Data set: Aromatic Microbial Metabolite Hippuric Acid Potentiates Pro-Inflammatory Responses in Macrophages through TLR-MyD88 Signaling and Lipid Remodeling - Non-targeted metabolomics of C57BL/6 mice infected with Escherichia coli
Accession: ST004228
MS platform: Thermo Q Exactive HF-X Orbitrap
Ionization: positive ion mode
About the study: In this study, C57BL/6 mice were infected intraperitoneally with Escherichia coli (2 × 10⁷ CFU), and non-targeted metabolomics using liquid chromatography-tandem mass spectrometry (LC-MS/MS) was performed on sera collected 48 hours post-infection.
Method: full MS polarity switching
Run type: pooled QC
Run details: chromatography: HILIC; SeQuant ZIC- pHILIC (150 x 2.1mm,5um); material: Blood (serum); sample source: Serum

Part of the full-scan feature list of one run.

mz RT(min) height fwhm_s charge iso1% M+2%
711.0712 7.45 2.2e6 20 - - -
71.0687 7.45 6.6e5 12 - - -
116.4353 7.45 6.5e5 11 - - -
115.7082 7.45 5.8e5 8 3 34 -
202.0827 7.45 4.1e5 7 - - -
283.0503 7.45 3.4e5 7 - - -
219.1342 7.45 3.1e5 17 - - -
231.1344 7.47 1.7e6 12 - - -
157.0976 7.47 9.3e5 13 - - -
177.0440 7.47 5.2e5 12 - - -
155.0107 7.47 4.3e5 6 - - -
340.0477 7.47 4.2e5 15 - - -
326.0876 7.47 3.3e5 8 - - -
153.0411 7.49 2.0e6 8 - - -
285.0834 7.49 1.5e6 8 1 18 -
273.1086 7.49 9.1e5 10 - - -
210.0614 7.49 3.1e5 29 - - -
116.0686 7.51 5.6e6 6 - - -
171.1693 7.51 4.9e6 4 - - -
237.1482 7.51 6.0e5 13 - - -
124.0890 7.51 5.6e5 8 - - -
400.1470 7.51 4.1e5 8 - - -
132.0659 7.51 3.9e5 12 - - -
231.1709 7.51 3.6e5 7 - - -
312.9873 7.51 3.1e5 8 - - -
80.9481 7.51 3.0e5 8 - - -
327.1589 7.52 4.5e6 13 1 14 -
116.0808 7.52 2.0e6 13 - - -
116.0637 7.52 1.5e6 9 - - -
190.1442 7.52 9.7e5 11 - - -
333.1729 7.52 7.3e5 7 - - -
131.1628 7.52 5.4e5 25 - - -
348.1770 7.52 3.8e5 6 - - -
122.0767 7.52 3.0e5 11 - - -
157.1704 7.52 2.9e5 21 - - -
122.0923 7.52 2.7e5 7 - - -
116.0610 7.54 1.8e6 7 - - -
116.0764 7.54 7.4e5 10 - - -
343.1618 7.54 4.4e5 9 - - -
116.0571 7.54 3.6e5 7 - - -
187.1082 7.54 2.8e5 8 - - -
172.1700 7.56 6.0e5 17 - - -
354.2029 7.56 4.9e5 7 - - -
288.1446 7.56 4.4e5 12 - - -
540.2727 7.56 4.1e5 8 - - -
226.1079 7.56 3.7e5 17 - - -
130.1594 7.58 7.1e6 17 - - -
105.0338 7.58 3.0e5 20 - - -
135.1019 7.60 7.1e6 26 - - -
160.1336 7.60 3.7e6 5 - - -
59.0607 7.60 3.2e6 46 - - -
279.1014 7.60 2.5e6 8 - - -
100.0760 7.60 1.5e6 15 - - -
250.0515 7.60 5.1e5 10 - - -
134.0815 7.60 4.9e5 7 - - -
423.1835 7.60 3.9e5 50 - - -
245.1073 7.62 4.6e5 6 - - -
167.1071 7.62 3.5e5 20 - - -
304.2487 7.64 8.5e5 44 - - -
189.0875 7.64 4.9e5 9 - - -
128.0709 7.64 4.8e5 10 - - -
97.0763 7.64 3.3e5 6 - - -
228.1236 7.64 3.0e5 16 - - -
205.1188 7.66 8.8e5 31 - - -
146.0605 7.66 6.0e5 7 - - -
126.1030 7.66 5.8e5 10 - - -
95.0607 7.66 5.7e5 38 - - -
257.1615 7.66 4.8e5 6 - - -
202.0715 7.66 4.1e5 6 - - -
192.0660 7.67 1.6e6 8 - - -
313.1762 7.67 5.9e5 25 - - -
198.0977 7.67 5.7e5 9 - - -
256.1660 7.67 4.6e5 53 - - -
215.1647 7.67 3.9e5 6 - - -
152.1002 7.67 3.5e5 16 - - -
89.0793 7.67 3.1e5 19 - - -
332.1861 7.67 2.8e5 11 - - -
84.0811 7.69 1.9e6 9 - - -
337.0645 7.69 1.2e6 7 - - -
126.0918 7.69 8.4e5 8 - - -
191.0180 7.69 7.8e5 8 - - -
203.0531 7.69 7.0e5 13 - - -
161.0968 7.69 4.4e5 6 - - -
109.0764 7.69 4.3e5 19 - - -
125.0712 7.69 3.6e5 10 - - -
192.0507 7.69 3.5e5 9 - - -
210.0800 7.69 3.1e5 11 - - -
155.0707 7.69 3.1e5 13 - - -
161.5132 7.69 2.9e5 6 - - -
162.1008 7.71 1.6e6 10 - - -
58.0653 7.71 1.5e6 11 - - -
191.0582 7.71 1.1e6 8 - - -
85.0287 7.71 8.2e5 13 - - -
247.1293 7.73 4.7e6 9 1 12 -
224.1286 7.73 4.6e6 86 - - -
378.1401 7.73 6.1e5 9 - - -
230.1029 7.73 4.3e5 19 - - -
246.1341 7.73 2.7e5 11 - - -
170.1632 7.75 5.1e6 12 - - -
103.0393 7.75 3.7e6 12 - - -
212.0996 7.75 2.6e6 9 - - -
160.1369 7.75 1.4e6 13 - - -
334.1864 7.75 8.8e5 8 - - -
64.1028 7.75 7.0e5 7 - - -
59.0731 7.75 6.2e5 9 - - -
193.1341 7.75 5.8e5 57 - - -
68.1295 7.75 3.2e5 8 - - -
102.0917 7.77 2.9e6 13 - - -
172.1665 7.77 2.3e6 12 - - -
58.0646 7.77 8.4e5 17 - - -
462.1474 7.77 5.3e5 17 - - -
156.0330 7.77 5.0e5 6 - - -
170.5198 7.77 2.8e5 9 - - -
383.2183 7.77 2.8e5 15 - - -
171.1650 7.79 4.7e6 13 - - -
171.1659 7.79 3.8e6 13 - - -
162.1239 7.79 1.8e6 12 - - -
163.1137 7.79 1.7e6 7 - - -
171.1815 7.79 1.0e6 12 - - -
162.7146 7.79 6.3e5 15 - - -
161.5143 7.79 5.6e5 11 - - -
171.8223 7.79 3.9e5 15 - - -
163.1100 7.81 4.3e6 12 - - -
162.1181 7.81 4.1e6 11 1 19 -
162.1065 7.81 2.7e6 15 - - -
171.1749 7.81 2.5e6 11 - - -
162.1206 7.81 1.9e6 8 - - -
171.1625 7.81 1.8e6 11 - - -
171.1881 7.81 1.7e6 6 - - -
171.1518 7.81 1.5e6 9 - - -
111.1481 7.81 1.5e6 12 - - -
247.0583 7.81 1.1e6 9 - - -
171.1596 7.81 9.5e5 11 - - -
219.1344 7.81 9.5e5 9 - - -
162.1221 7.81 8.5e5 15 - - -
162.1252 7.81 7.5e5 12 - - -
148.0431 7.81 4.4e5 8 - - -
59.0725 7.81 4.0e5 11 - - -
220.1912 7.81 3.9e5 10 - - -
418.1575 7.82 4.0e6 13 - - -
162.0967 7.82 2.9e6 9 - - -
419.1390 7.82 9.6e5 7 - - -
182.0760 7.82 8.1e5 6 - - -
168.0693 7.82 6.5e5 7 - - -
171.1557 7.82 6.5e5 7 - - -
84.0447 7.82 4.9e5 14 - - -
145.0999 7.84 4.2e6 5 - - -
218.1109 7.84 5.9e5 15 - - -
109.0651 7.84 5.1e5 12 - - -
60.0811 7.84 4.7e5 13 - - -
215.1648 7.84 2.7e5 44 - - -
147.0444 7.86 6.1e6 6 1 10 -
91.0545 7.86 5.5e6 7 1 8 -
174.0852 7.86 4.4e6 6 - - -
95.0494 7.86 2.7e6 6 - - -
363.1554 7.86 2.1e6 9 1 24 -
393.1695 7.86 1.3e6 12 - - -
160.1376 7.86 1.2e6 9 - - -
204.0636 7.86 1.2e6 9 - - -
101.0600 7.86 1.0e6 16 - - -
373.1827 7.86 8.3e5 6 - - -
536.1663 7.86 5.6e5 54 - - -
182.0878 7.86 5.1e5 12 - - -
87.0443 7.86 5.0e5 23 - - -
160.1498 7.86 4.7e5 11 - - -
212.1199 7.86 4.7e5 27 - - -
285.1449 7.86 4.2e5 5 - - -
229.1440 7.86 4.1e5 18 - - -
95.0858 7.86 3.8e5 52 - - -
126.0665 7.86 2.7e5 11 - - -
276.1447 7.88 2.9e6 9 1 10 -
118.0654 7.88 1.2e6 15 - - -
127.0763 7.88 1.1e6 10 - - -
115.0869 7.88 7.0e5 37 - - -
107.0494 7.88 4.4e5 15 - - -
103.0545 7.88 4.2e5 12 - - -
122.0603 7.88 3.2e5 7 - - -
280.2640 7.88 2.9e5 21 - - -
145.1000 7.90 6.2e6 7 - - -
88.0760 7.90 5.3e6 47 - - -
191.1055 7.90 2.6e6 11 - - -
130.0679 7.90 2.0e6 11 - - -
194.1181 7.90 1.9e6 71 - - -
144.0659 7.90 1.9e6 15 - - -
160.1298 7.90 1.1e6 10 - - -
156.0747 7.90 9.9e5 8 - - -
137.0601 7.90 7.0e5 11 - - -
260.0590 7.90 6.3e5 11 - - -
220.0821 7.90 6.2e5 12 - - -
98.0780 7.90 5.8e5 12 - - -
144.0967 7.90 4.6e5 7 - - -
154.1622 7.90 3.7e5 9 - - -
228.1962 7.90 3.3e5 14 - - -
139.0506 7.90 2.9e5 19 - - -
152.1003 7.90 2.9e5 42 - - -
148.0972 7.92 2.1e6 14 - - -
121.0651 7.92 1.4e6 11 - - -
183.0788 7.92 9.9e5 8 - - -
149.1177 7.92 6.2e5 46 - - -
101.0696 7.92 5.9e5 10 - - -
129.0661 7.92 5.7e5 12 - - -
344.0915 7.92 3.5e5 6 - - -
125.0965 7.92 3.0e5 32 - - -
283.1757 7.92 3.0e5 48 - - -
75.0555 7.92 2.8e5 9 - - -
144.1023 7.94 5.0e6 10 1 7 -
212.0899 7.94 1.5e6 11 - - -
276.1963 7.94 8.1e5 51 - - -
340.1256 7.94 4.2e5 9 - - -
212.1123 7.94 3.5e5 21 - - -
210.0801 7.94 2.9e5 20 - - -
182.0962 7.94 2.7e5 6 - - -
153.1588 7.96 6.2e6 9 - - -
91.0545 7.96 5.3e6 8 - - -
256.0820 7.96 1.9e6 10 - - -
134.0815 7.96 1.4e6 11 - - -
274.1112 7.96 5.8e5 10 - - -
188.0357 7.96 4.8e5 10 - - -
357.2137 7.96 3.3e5 16 - - -
262.1290 7.97 7.2e6 9 1 10 -
124.0397 7.97 1.4e6 11 - - -
149.0270 7.97 1.4e6 10 - - -
90.0916 7.97 1.2e6 30 - - -
255.1344 7.97 1.0e6 9 - - -
205.0976 7.97 6.7e5 34 - - -
225.1320 7.97 6.6e5 65 - - -
230.1221 7.97 6.5e5 46 - - -
178.1079 7.97 3.2e5 7 - - -
323.0217 7.97 3.1e5 5 - - -
181.0337 7.99 3.6e6 12 - - -
59.0607 7.99 3.0e6 23 - - -
282.1202 7.99 2.3e6 15 1 14 -
159.0517 7.99 1.5e6 9 - - -
172.0675 7.99 9.1e5 9 - - -
191.1113 7.99 4.6e5 25 - - -
339.0777 7.99 3.8e5 10 - - -
400.9992 7.99 3.6e5 7 - - -
161.0965 7.99 3.0e5 20 - - -
172.1336 8.01 2.2e6 214 - - -
219.0481 8.01 8.8e5 9 - - -
276.1196 8.01 4.7e5 10 - - -
183.1021 8.01 2.9e5 48 - - -
129.0662 8.03 2.5e6 11 - - -
104.0734 8.03 6.6e5 9 - - -
387.0197 8.03 3.8e5 11 - - -
361.1724 8.03 3.6e5 11 - - -
129.0549 8.03 3.5e5 10 - - -
200.1134 8.03 3.4e5 8 - - -
309.0425 8.03 3.3e5 10 - - -
203.0157 8.03 3.1e5 17 - - -
205.0688 8.05 4.1e6 11 1 6 -
100.0760 8.05 1.3e6 19 - - -
111.0444 8.05 4.2e5 17 - - -
58.0655 8.07 3.1e6 11 - - -
198.0977 8.07 3.0e6 5 - - -
127.0506 8.07 1.9e6 9 - - -
212.0897 8.07 1.7e6 11 - - -
146.9807 8.07 8.6e5 38 - - -
81.0450 8.07 5.5e5 7 - - -
342.2030 8.07 4.5e5 37 - - -
212.0768 8.07 3.4e5 11 - - -
334.1402 8.09 2.4e6 9 1 20 -
144.9826 8.09 1.8e6 38 - - -
190.1191 8.09 6.1e5 10 - - -
333.1694 8.09 4.8e5 10 - - -
277.0899 8.09 2.7e5 16 - - -
141.1138 8.11 3.6e6 7 - - -
248.1134 8.11 1.9e6 9 1 13 -
419.1609 8.11 6.3e5 12 - - -
176.1053 8.11 4.7e5 9 - - -
105.0680 8.11 3.4e5 15 - - -
165.0763 8.11 2.8e5 14 - - -
229.1188 8.12 6.6e6 41 - - -
152.1285 8.12 2.5e6 24 - - -
315.1589 8.12 1.5e6 56 - - -
197.0902 8.12 8.6e5 8 - - -
158.0816 8.12 5.8e5 14 - - -
252.1083 8.12 4.3e5 9 - - -
135.1019 8.14 6.9e6 85 - - -
217.1075 8.14 3.5e6 308 - - -
286.1402 8.14 2.0e6 11 1 13 -
212.0899 8.14 1.9e6 34 - - -
284.1345 8.14 1.2e6 8 - - -
112.0760 8.14 9.1e5 15 - - -
365.1746 8.14 7.3e5 10 - - -
180.0871 8.16 4.6e6 15 - - -
274.0926 8.16 1.1e6 11 1 12 -
118.1229 8.16 5.3e5 18 - - -
202.0690 8.16 5.0e5 20 - - -
84.0811 8.16 3.5e5 14 - - -
391.9612 8.16 2.8e5 20 - - -
85.0287 8.18 1.8e6 9 - - -
310.1137 8.18 1.7e6 10 1 13 -
332.0956 8.18 1.0e6 10 1 16 -
163.0605 8.18 9.3e5 12 - - -
250.0515 8.18 8.2e5 38 - - -
414.1410 8.18 3.0e5 15 - - -
234.0776 8.20 5.8e6 28 - - -
322.1072 8.20 9.1e5 10 - - -
292.1031 8.20 6.0e5 10 - - -
176.1286 8.24 1.6e6 9 1 10 -
132.0659 8.24 1.5e6 14 - - -
233.0637 8.26 5.8e5 15 - - -
208.0643 8.26 5.7e5 10 - - -
156.9911 8.26 3.4e5 33 - - -
239.1395 8.28 4.0e6 31 - - -
195.1233 8.29 3.0e6 18 - - -
299.1356 8.29 4.5e5 10 - - -
176.0922 8.31 9.5e5 11 - - -
64.0161 8.33 6.3e5 17 - - -
261.1215 8.33 3.4e5 18 - - -
90.0553 8.35 5.5e6 11 1 3 -
306.1553 8.35 3.3e6 11 1 15 -
166.0867 8.35 7.9e5 23 - - -
212.1034 8.35 6.9e5 33 - - -
385.0041 8.35 6.1e5 9 - - -
380.0489 8.35 5.6e5 9 - - -
119.0859 8.35 3.0e5 24 - - -
245.1138 8.35 2.8e5 23 - - -
385.1295 8.37 8.1e5 10 1 16 -
384.1200 8.37 6.4e5 11 - - -
263.0743 8.37 6.4e5 12 - - -
212.1056 8.37 3.2e5 35 - - -
212.1134 8.37 3.0e5 8 - - -
85.0287 8.39 3.5e6 8 1 5 -
126.0223 8.39 1.8e6 3 - - -
505.2263 8.39 7.1e5 8 1 25 -
212.1213 8.39 4.6e5 11 - - -
302.0715 8.41 6.4e6 12 1 6 3
244.0798 8.41 3.4e6 12 - - -
105.0743 8.41 2.5e6 27 - - -
307.0269 8.41 2.4e6 11 1 6 -
418.1940 8.41 1.6e6 9 1 18 -
390.1061 8.41 9.6e5 11 - - -
233.1139 8.41 7.7e5 10 - - -
306.0305 8.41 5.8e5 11 - - -
350.1816 8.41 5.7e5 10 - - -
104.0729 8.41 4.9e5 11 - - -
252.1447 8.41 3.4e5 10 - - -
198.1041 8.41 3.1e5 10 - - -
50.7629 8.41 3.1e5 15 - - -
495.0764 8.41 3.0e5 7 - - -
386.1471 8.43 7.1e6 13 1 11 3
391.1025 8.43 4.2e6 10 1 13 -
383.1167 8.43 4.1e6 12 - - -
97.0287 8.43 2.5e6 25 - - -
145.0499 8.43 2.4e6 28 - - -
219.0271 8.43 2.2e6 14 - - -
162.0765 8.43 2.0e6 61 - - -
385.1507 8.43 1.7e6 10 1 12 47
301.0751 8.43 1.4e6 13 - - -
176.9717 8.43 1.1e6 27 - - -
276.0751 8.43 8.8e5 12 - - -
281.0305 8.43 7.5e5 14 - - -
617.1811 8.43 7.5e5 63 1 30 -
449.1080 8.43 5.4e5 10 1 30 -
99.0444 8.43 4.8e5 26 - - -
50.7626 8.43 3.9e5 14 - - -
215.1030 8.43 3.3e5 10 - - -
227.1031 8.43 3.0e5 21 - - -
315.0887 8.43 2.9e5 13 - - -
109.0288 8.45 8.2e5 28 - - -
193.9983 8.45 6.2e5 24 - - -
407.0765 8.45 5.1e5 11 - - -
282.0877 8.45 4.2e5 8 - - -
265.0859 8.45 4.0e5 10 - - -
333.0993 8.45 3.1e5 11 - - -
134.0816 8.46 5.7e6 8 1 4 -
63.0912 8.46 3.9e6 6 - - -
148.0972 8.46 3.1e6 9 1 7 -
597.7867 8.46 1.0e6 10 2 65 -
314.0717 8.46 9.0e5 8 - - -
494.1356 8.46 6.6e5 6 - - -
212.0711 8.46 5.4e5 9 - - -
444.1527 8.46 5.1e5 21 - - -
410.0597 8.46 4.8e5 10 - - -
476.1248 8.46 3.1e5 4 - - -
616.1779 8.48 2.2e6 59 - - -
127.0393 8.48 1.9e6 28 - - -
168.0772 8.48 1.8e6 10 - - -
304.1509 8.48 1.8e6 10 1 11 -
146.0816 8.48 6.0e5 21 - - -
129.0913 8.48 3.1e5 39 - - -
203.1396 8.50 4.0e6 10 1 10 -
198.1242 8.50 2.8e6 9 1 11 -
276.1924 8.50 2.0e6 9 1 16 -
212.0902 8.50 1.5e6 17 - - -
383.2043 8.50 1.3e6 9 - - -
283.0423 8.50 7.3e5 10 - - -
154.1343 8.50 4.7e5 7 - - -
149.1289 8.50 4.0e5 7 - - -
242.1273 8.50 3.2e5 8 - - -
212.1075 8.50 2.9e5 12 - - -
81.0338 8.50 2.8e5 20 - - -
212.1016 8.52 1.8e6 35 - - -
120.0630 8.52 1.6e6 6 - - -
205.1188 8.52 1.6e6 13 - - -
53.0235 8.52 1.4e6 36 - - -
56.0498 8.52 8.1e5 6 - - -
121.5704 8.52 7.6e5 10 - - -
